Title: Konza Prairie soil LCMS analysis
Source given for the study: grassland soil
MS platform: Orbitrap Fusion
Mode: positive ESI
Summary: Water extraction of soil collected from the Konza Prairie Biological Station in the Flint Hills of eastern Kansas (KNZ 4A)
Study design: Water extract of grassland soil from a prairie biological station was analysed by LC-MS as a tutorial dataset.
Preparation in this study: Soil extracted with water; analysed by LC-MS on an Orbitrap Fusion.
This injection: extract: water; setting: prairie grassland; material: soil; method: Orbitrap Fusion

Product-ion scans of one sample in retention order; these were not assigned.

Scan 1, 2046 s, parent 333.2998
83.110:14 84.955:19 89.017:33 96.967:11 97.984:13 115.912:100 119.122:15 121.029:19 129.878:17 133.034:18 134.011:17 149.043:15 150.063:14 155.043:98 157.061:16 190.031:11 200.109:11 213.124:21 214.994:11 217.023:11 227.066:24 241.076:10 243.041:12 268.982:15 273.106:11 282.988:10 301.086:34 315.060:19

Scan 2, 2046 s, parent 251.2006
56.911:24 66.938:18 68.887:18 81.006:40 82.984:18 85.042:18 92.975:30 95.003:72 105.037:47 109.060:18 118.963:35 121.128:21 123.032:23 131.069:22 132.966:45 134.971:22 140.902:44 147.082:20 149.027:25 175.093:16 176.980:20 187.001:20 191.122:33 206.944:15 219.003:100 223.014:19 232.999:34 237.009:24

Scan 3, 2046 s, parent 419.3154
57.006:8 71.049:20 85.047:15 97.110:4 101.111:4 111.022:5 119.022:8 129.004:5 130.095:5 148.959:100 166.873:5 200.983:7 269.181:5 326.993:7 338.089:5 357.245:4 359.174:6 386.966:5 401.238:5

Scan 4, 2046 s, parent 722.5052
57.039:20 71.057:33 85.064:53 86.976:29 89.039:83 109.054:12 120.996:12 134.894:39 142.030:13 143.023:12 147.014:33 153.117:12 163.156:22 177.155:14 214.915:26 217.061:13 247.091:100 249.124:12 251.833:15 277.109:18 291.241:79 297.043:23 299.977:14 384.323:15 392.309:12 403.037:22 411.028:18 487.015:18

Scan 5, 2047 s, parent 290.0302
270.006:34 288.065:100

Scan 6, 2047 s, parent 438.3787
70.935:17 72.962:8 83.073:8 85.052:20 88.968:100 97.027:7 117.022:6 132.959:66 138.983:6 150.852:7 177.075:13 195.152:5 201.074:8 214.247:5 227.185:9 239.092:18 283.022:5 289.777:5 304.038:5 378.407:4 406.061:6

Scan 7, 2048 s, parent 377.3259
57.020:56 85.059:43 86.957:29 88.030:100 88.952:98 116.156:37 120.070:38 133.032:59 149.135:49 155.012:29 176.960:30 196.962:34 200.001:27 203.098:31 216.875:36 227.033:36 243.090:36 257.108:28 268.269:28 285.025:30 313.190:44 313.950:30 317.169:53 319.083:96 327.172:33 331.388:28 345.120:77 359.350:36

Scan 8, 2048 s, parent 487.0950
111.005:12 135.029:8 138.954:23 139.992:100 141.915:7 145.169:8 167.847:86 169.017:21 170.002:11 183.225:10 192.093:13 196.955:19 198.040:9 213.236:10 214.063:10 215.038:61 217.174:10 229.036:9 230.881:8 239.015:8 243.056:78 277.027:9 286.824:7 307.894:12 325.981:13 334.948:8 356.205:15 405.058:9

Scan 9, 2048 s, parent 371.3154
70.944:10 82.973:20 99.138:15 100.952:94 110.964:70 123.093:20 129.024:100 133.017:21 143.144:13 147.026:72 148.138:12 163.099:11 183.229:12 203.119:14 247.164:13 249.112:14 268.225:48 268.988:14 271.993:13 275.106:14 279.113:22 280.235:14 292.998:27 311.069:21 312.211:16 317.251:13 339.234:44 353.188:21

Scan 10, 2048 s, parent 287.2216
56.942:100 67.005:47 68.998:78 80.990:74 82.934:52 84.970:60 92.960:55 95.056:97 97.070:58 106.978:43 108.991:71 111.113:61 121.099:71 135.036:87 149.115:50 177.062:52 185.029:54 191.127:41 195.025:55 208.005:47 209.189:36 223.116:43 226.956:56 228.952:74 241.116:45 255.061:71 269.132:35 270.314:41

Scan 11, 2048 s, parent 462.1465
73.005:6 86.113:5 90.967:17 149.067:22 223.063:9 224.985:11 226.964:5 244.216:5 318.866:4 325.063:8 340.987:46 341.889:5 342.997:6 358.915:100 360.377:4 361.724:6 362.995:5 370.144:5 380.999:7 402.283:4 412.128:5 418.434:5 427.139:8 429.153:7 430.118:7

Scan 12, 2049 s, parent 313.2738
66.895:4 68.966:10 70.971:6 80.944:11 85.053:5 90.931:100 94.998:15 97.104:11 109.056:10 111.050:4 121.026:4 123.080:7 132.975:5 137.084:4 147.007:6 148.849:70

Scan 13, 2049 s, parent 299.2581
66.936:35 68.919:100 71.058:45 80.929:70 82.930:83 85.064:53 93.072:33 94.920:94 97.094:88 104.892:25 109.076:79 111.125:29 119.002:30 121.105:33 123.073:45 133.035:48 135.096:39 147.089:60 149.095:31 163.007:31 165.152:26 182.983:24 210.860:31 238.852:30 245.069:29 253.056:30 267.093:30 268.130:74

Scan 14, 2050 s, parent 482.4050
56.932:25 70.918:26 85.041:16 88.899:100 97.120:7 99.955:6 108.909:7 132.906:84 146.938:8 169.068:6 177.023:28 184.001:9 193.057:10 195.189:7 211.191:10 213.103:7 214.235:15 224.949:7 227.107:24 239.072:17 283.102:13 285.239:23 324.170:6 347.235:8 369.235:9 377.174:8 429.072:7 450.168:8

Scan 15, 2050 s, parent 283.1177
56.948:12 66.919:5 69.057:15 80.991:12 82.910:9 85.074:10 92.976:7 95.085:14 97.003:15 107.063:9 109.146:11 111.022:7 118.924:100 121.025:10 123.144:8 134.960:6 139.056:7 140.906:5 149.127:13 159.027:5 204.999:6 207.087:5 208.954:5 218.990:17 222.947:12 237.096:10 251.032:16 265.060:10

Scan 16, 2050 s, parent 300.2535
56.908:100 68.905:51 70.892:85 81.035:42 82.997:44 84.990:45 93.048:15 95.124:26 96.990:44 107.051:19 108.856:22 110.920:35 111.957:18 121.077:27 123.110:22 124.930:16 135.060:30 139.055:17 149.046:20 153.050:14 163.071:21 177.162:14 191.165:12 210.201:24 238.205:14 247.085:21 265.168:13 267.985:29

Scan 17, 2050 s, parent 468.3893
56.891:21 70.978:31 85.012:39 88.966:100 98.977:11 104.049:14 133.039:56 138.977:15 179.042:20 195.104:10 205.002:24 215.191:12 218.930:18 227.122:10 239.207:12 241.176:16 253.053:11 271.208:66 283.327:11 295.022:10 299.075:11 315.007:18 343.186:15 351.135:10 359.167:13 362.203:15 397.262:21 415.186:10

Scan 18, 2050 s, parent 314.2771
56.919:40 68.988:14 70.969:28 80.966:24 83.008:24 85.087:26 86.054:27 91.047:100 92.027:81 95.090:25 97.054:14 108.972:17 113.108:14 121.093:17 123.114:15 127.931:14 135.072:15 136.042:14 149.020:85 149.931:51 152.041:16 221.950:18 236.115:12 254.025:28 279.243:15 282.102:29 296.162:20 297.146:13

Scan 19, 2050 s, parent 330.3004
56.908:56 68.929:61 70.935:51 80.971:81 83.045:69 84.981:47 91.050:92 94.977:99 96.962:83 98.897:33 106.962:30 109.021:100 111.034:57 123.012:62 133.084:35 135.068:34 137.035:60 141.056:49 148.961:86 151.091:42 155.015:30 161.060:34 175.051:33 179.044:30 224.950:40 235.182:43 245.190:61 263.137:39

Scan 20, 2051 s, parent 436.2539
101.049:9 110.971:11 118.971:4 129.049:33 143.038:5 147.007:26 183.075:16 201.084:100 255.034:4 269.055:5 401.181:4 404.275:8

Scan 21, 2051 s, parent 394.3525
56.942:28 72.926:5 85.028:22 89.052:100 106.897:10 111.058:6 132.996:48 150.969:12 177.163:8 195.009:18 213.089:5 302.054:4 330.046:4 376.145:6

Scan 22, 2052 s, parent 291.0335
259.162:4 270.978:37 288.972:100

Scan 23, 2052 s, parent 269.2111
67.042:33 68.941:30 80.981:46 82.964:39 92.994:32 95.007:34 97.067:33 107.032:40 109.098:36 110.085:21 111.063:20 121.095:29 123.075:27 133.040:68 135.037:39 139.047:31 141.049:40 149.119:32 151.037:20 154.946:100 168.972:20 177.021:18 195.046:20 205.020:18 208.974:20 222.982:61 236.909:45 251.011:18

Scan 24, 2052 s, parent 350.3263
70.922:27 80.944:4 83.091:6 84.942:20 88.951:100 107.041:8 133.011:19 151.015:23 166.796:5 259.088:5 269.080:4 290.110:5 300.374:5 304.241:8 306.331:9 315.132:6 318.157:32 332.158:9

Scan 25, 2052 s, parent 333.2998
56.940:32 69.045:13 69.897:19 70.946:44 82.911:13 85.001:15 88.991:86 94.985:13 98.050:27 105.915:17 116.110:80 133.917:15 148.993:17 153.079:13 155.020:100 180.020:19 180.814:15 190.052:16 195.054:18 206.057:15 213.074:18 217.122:14 244.944:19 255.010:19 257.051:17 301.096:39 315.138:15 316.156:18

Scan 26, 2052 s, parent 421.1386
57.961:5 60.001:8 70.063:2 94.967:2 108.930:3 119.001:8 119.973:4 135.010:2 139.050:5 189.021:13 205.032:16 214.983:11 217.033:4 221.048:3 232.989:3 263.072:2 298.036:2 300.901:3 309.042:4 341.348:2 344.063:11 362.090:4 371.202:4 372.131:3 375.081:9 389.035:2 403.152:5 421.144:100

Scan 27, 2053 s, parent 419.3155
56.959:13 70.905:23 84.960:13 111.029:4 119.020:14 128.966:5 147.046:4 148.987:100 201.088:7 359.092:6 387.294:6 401.205:5 419.317:54

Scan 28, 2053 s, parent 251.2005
56.897:47 66.945:23 68.964:24 79.016:19 80.923:56 83.041:45 92.983:20 95.059:92 104.973:72 107.008:40 109.036:43 110.908:20 119.011:37 121.036:30 133.068:36 135.121:32 137.105:28 141.029:48 145.103:34 148.966:22 158.944:21 163.126:25 173.121:23 176.951:25 191.054:81 205.118:27 219.081:100 233.214:41

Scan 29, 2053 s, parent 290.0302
270.010:34 288.040:100

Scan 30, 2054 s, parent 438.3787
70.970:24 72.914:5 85.020:19 88.916:100 97.090:4 132.993:51 138.996:13 150.983:6 177.061:8 195.105:5 235.038:4 238.985:8 343.200:4 357.011:5 406.130:7

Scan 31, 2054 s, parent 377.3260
56.927:59 70.998:38 88.005:56 88.958:56 101.039:22 120.067:18 133.121:32 149.019:32 175.088:19 201.130:20 203.055:22 217.071:22 223.105:20 230.172:20 232.931:18 234.025:27 239.116:27 285.152:46 312.960:32 315.119:20 317.216:38 319.128:100 327.085:16 333.182:16 342.081:18 345.248:42 359.239:48 360.206:25

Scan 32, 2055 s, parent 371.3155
88.948:17 99.078:14 100.853:64 107.146:11 110.982:100 123.074:17 128.976:93 139.010:18 141.010:11 142.938:16 146.930:43 156.064:9 157.039:10 163.105:12 172.854:10 180.940:10 197.178:10 243.778:10 268.283:41 282.194:10 293.206:11 311.060:16 322.027:9 325.040:9 326.273:10 336.137:11 339.158:23 354.103:10

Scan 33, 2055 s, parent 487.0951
139.034:32 140.001:100 142.000:8 154.973:9 168.001:37 191.078:9 197.068:43 198.229:21 201.039:9 208.987:10 215.015:79 217.091:8 219.159:11 226.287:9 243.109:66 244.960:13 264.047:15 299.043:11 302.912:11 308.906:11 335.059:10 356.034:11 361.011:11 377.923:10 407.335:19 419.952:10 423.343:9 469.467:14

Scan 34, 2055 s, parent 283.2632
56.895:16 66.880:12 69.027:18 70.883:14 80.919:21 82.936:28 84.941:11 93.024:18 95.001:25 97.003:26 106.953:26 111.071:23 118.953:100 120.951:12 122.860:19 135.113:15 140.996:13 146.974:11 149.044:16 151.986:17 163.134:10 167.068:11 190.864:11 204.986:12 218.989:16 222.986:20 237.138:15 251.095:14

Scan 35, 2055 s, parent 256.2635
69.006:15 70.914:41 73.982:26 88.051:100 88.988:14 95.078:15 97.099:17 102.063:52 130.037:14 135.008:23 135.996:19 136.987:24 158.032:14 162.090:14 164.073:22 177.864:15 182.049:19 191.885:17 196.059:52 200.153:15 205.940:22 210.052:75 214.031:28 221.119:18 224.077:50 225.052:14 238.091:34 239.069:29

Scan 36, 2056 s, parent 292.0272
271.983:30 289.977:100

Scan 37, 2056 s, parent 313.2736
56.943:9 68.967:11 71.015:7 81.095:11 83.076:8 85.086:5 90.942:100 95.070:13 97.022:10 107.067:5 109.101:13 111.034:4 121.036:5 123.088:7 133.024:4 148.967:61 161.029:4 245.233:5

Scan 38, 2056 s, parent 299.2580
56.906:74 66.919:51 68.900:85 70.985:57 81.005:65 83.034:77 85.066:63 93.128:31 95.069:87 97.046:94 104.920:33 107.019:54 109.052:77 111.049:44 113.018:31 119.071:42 120.997:51 123.159:69 132.934:39 135.025:35 136.930:35 146.974:42 149.028:30 160.953:41 235.156:36 239.137:39 266.983:33 268.244:100

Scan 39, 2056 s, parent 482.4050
56.894:19 69.035:10 83.021:6 85.042:16 86.919:7 88.875:100 97.048:7 104.094:9 116.075:6 132.971:60 176.946:20 182.958:6 195.096:11 211.118:9 214.204:10 224.962:5 227.139:24 239.053:9 245.026:7 273.003:5 284.248:7 285.151:32 313.266:9 334.311:6 345.161:6 429.157:12 438.413:7 450.245:13

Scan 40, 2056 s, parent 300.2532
54.891:15 70.897:100 81.025:31 82.996:59 84.905:77 93.004:24 94.975:48 97.033:76 107.066:33 109.059:45 111.120:41 121.094:45 123.067:21 125.071:27 135.012:50 139.021:23 148.990:60 151.102:16 163.105:43 181.055:16 191.112:19 204.872:23 210.079:26 219.001:14 240.020:25 247.221:32 265.165:16 282.093:26

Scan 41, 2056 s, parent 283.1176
57.040:19 68.912:18 71.002:9 81.063:16 83.045:12 85.039:9 93.031:15 95.109:18 97.095:16 107.058:16 109.003:13 118.999:100 120.940:17 123.048:10 135.002:11 140.954:11 142.048:16 149.004:14 167.028:12 195.044:10 205.079:13 219.021:25 223.113:9 233.111:11 237.063:9 239.131:11 251.105:24 265.090:15

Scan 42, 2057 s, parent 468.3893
56.908:32 71.012:36 80.986:13 83.103:12 85.045:22 88.957:100 133.032:84 139.009:32 140.009:16 162.807:12 176.933:22 193.122:13 195.212:15 197.056:41 212.987:19 267.036:12 271.162:56 283.153:13 299.161:15 302.765:16 341.187:15 361.143:12 371.304:14 378.324:12 382.980:13 415.278:12 433.133:15 436.206:15

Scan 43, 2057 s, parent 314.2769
68.950:16 71.048:32 80.914:14 83.038:12 84.949:14 85.987:18 90.920:100 92.012:40 92.986:12 94.952:16 96.125:12 97.091:25 106.994:12 108.973:19 121.060:10 122.936:15 128.016:12 137.091:10 149.013:52 149.919:50 151.967:18 156.977:9 222.001:9 235.816:11 249.990:12 254.163:10 263.969:10 282.147:16

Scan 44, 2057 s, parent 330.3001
56.922:51 68.916:64 70.972:39 80.959:71 83.007:71 84.999:44 90.898:80 95.050:88 97.107:78 109.056:100 110.981:57 123.090:62 127.097:29 133.116:35 135.110:34 136.995:37 141.040:27 147.026:31 148.959:65 151.010:45 155.101:31 162.943:35 225.004:37 235.246:42 245.113:47 253.131:27 263.186:34 298.127:28

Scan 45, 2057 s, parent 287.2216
54.943:46 70.955:60 81.052:85 82.920:89 84.889:98 92.897:56 95.013:80 97.096:80 107.093:74 108.959:74 111.114:61 120.960:100 122.975:37 125.101:26 132.995:55 135.024:81 139.143:42 149.026:60 151.015:28 177.161:46 185.054:34 223.009:76 227.078:56 228.981:93 244.935:31 254.994:43 268.956:67 270.190:62

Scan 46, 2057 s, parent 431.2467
123.102:15 123.989:9 133.124:5 138.968:5 159.115:15 160.019:7 175.054:4 216.047:98 217.074:100 242.143:6 293.014:5 355.057:5 366.956:4

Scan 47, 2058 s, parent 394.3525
56.932:24 69.084:4 70.965:27 85.028:21 88.951:100 106.994:10 133.005:52 139.069:5 150.944:10 177.122:11 195.066:21 334.118:5 359.102:4 362.169:13 376.195:5

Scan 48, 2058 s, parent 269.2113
56.896:100 66.984:21 68.994:29 81.004:49 83.058:41 84.896:65 93.003:34 94.896:43 97.007:45 104.983:20 107.078:38 109.069:42 111.010:19 113.045:21 121.036:44 123.102:26 132.961:48 135.000:39 141.032:20 149.088:45 152.926:24 154.996:66 168.975:19 195.036:19 205.008:24 209.024:32 222.998:52 237.073:41

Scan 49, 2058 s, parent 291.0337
259.067:5 270.977:27 289.000:100

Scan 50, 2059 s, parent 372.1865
86.924:8 88.889:6 102.917:100 120.935:7 130.967:8 133.027:11 146.929:21 162.986:5 191.085:5

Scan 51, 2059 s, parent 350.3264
69.016:5 70.982:27 84.929:22 88.961:100 106.942:7 132.963:22 149.090:5 150.087:4 150.989:25 181.976:8 273.264:5 286.997:4 290.089:11 304.112:8 306.113:6 308.174:4 314.989:4 318.200:27 332.140:14
